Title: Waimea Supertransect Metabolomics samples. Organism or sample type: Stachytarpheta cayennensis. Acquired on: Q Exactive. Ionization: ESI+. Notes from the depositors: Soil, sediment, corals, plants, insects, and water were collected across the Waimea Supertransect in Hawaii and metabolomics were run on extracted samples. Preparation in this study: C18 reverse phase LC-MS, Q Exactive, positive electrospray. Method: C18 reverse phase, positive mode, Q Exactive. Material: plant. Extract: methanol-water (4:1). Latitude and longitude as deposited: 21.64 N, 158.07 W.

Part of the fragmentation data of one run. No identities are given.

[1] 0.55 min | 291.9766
# Ion m/z,Height
90.9772,644
108.9502,49
152.9810,43
177.9635,61
250.9493,420
268.9605,999

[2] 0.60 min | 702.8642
# Ion m/z,Height
90.9773,392
119.9216,52
130.9774,105
158.9640,527
190.0509,999
206.0254,179
226.9518,976
277.0886,131
362.9265,208
367.0414,63

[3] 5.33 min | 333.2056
# Ion m/z,Height
79.0547,111
81.0706,131
85.0654,100
91.0549,132
93.0704,89
95.0498,149
95.0862,87
105.0705,168
109.0651,95
113.0600,589
117.0701,99
128.9533,76
131.0860,111
133.1012,97
143.0859,74
145.1015,104
147.1168,81
151.1119,193
169.1016,125
235.1312,96
315.1961,182
333.2033,999

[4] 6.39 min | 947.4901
# Ion m/z,Height
87.0639,40
100.0480,47
217.0953,49
237.0771,47
247.1056,143
322.1414,336
344.1588,401
388.1857,92
406.1953,159
491.2274,154
513.1046,49
560.3107,244
800.4185,142
890.9465,56
947.4880,999

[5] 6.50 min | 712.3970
# Ion m/z,Height
191.0616,28
192.0334,98
205.0404,204
216.1360,237
217.1433,19
219.0580,21
248.0962,199
276.1143,166
288.0789,31
330.1218,23
331.1331,19
344.1410,100
370.1568,151
398.1870,351
412.2001,26
413.2110,502
522.3141,66
542.8871,20
712.3966,999

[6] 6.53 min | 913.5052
# Ion m/z,Height
86.0974,29
138.0530,32
188.0682,27
247.1054,134
288.1571,224
291.1314,53
309.1430,28
344.1587,264
382.1736,34
383.2335,31
388.1849,67
406.1952,82
491.2250,109
526.3243,196
535.2564,24
551.2443,28
553.2630,40
644.3309,37
669.3911,31
766.4370,196
791.3981,45
913.5052,999

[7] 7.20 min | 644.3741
# Ion m/z,Height
117.0712,27
122.0214,24
160.0346,385
216.0611,81
224.1756,26
280.7543,27
304.9111,47
433.2843,27
458.2859,999
572.3535,410
644.3745,312

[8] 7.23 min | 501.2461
# Ion m/z,Height
90.9775,70
109.1010,81
145.1014,70
151.1091,78
151.1517,57
154.8095,63
185.9258,59
299.2000,71
321.1821,343
381.2038,614
441.2241,565
501.2464,999

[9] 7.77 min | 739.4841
# Ion m/z,Height
100.1127,296
119.1531,19
215.8797,20
218.1183,44
246.1145,34
276.1619,24
315.0695,25
347.1959,999
359.1981,43
739.4760,718

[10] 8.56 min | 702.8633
# Ion m/z,Height
90.9772,406
118.1413,20
158.9642,556
226.9516,999
294.9405,42
362.9261,158
430.9137,60
513.0337,25

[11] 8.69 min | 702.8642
# Ion m/z,Height
90.9772,396
97.9529,14
104.9401,17
158.9641,499
226.9514,999
294.9377,38
362.9268,217
430.9149,56

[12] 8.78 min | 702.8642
# Ion m/z,Height
90.9772,380
150.0743,18
158.9642,520
226.9515,999
294.9397,49
311.1625,16
362.9265,181
430.9132,43
459.0961,16
666.5896,16
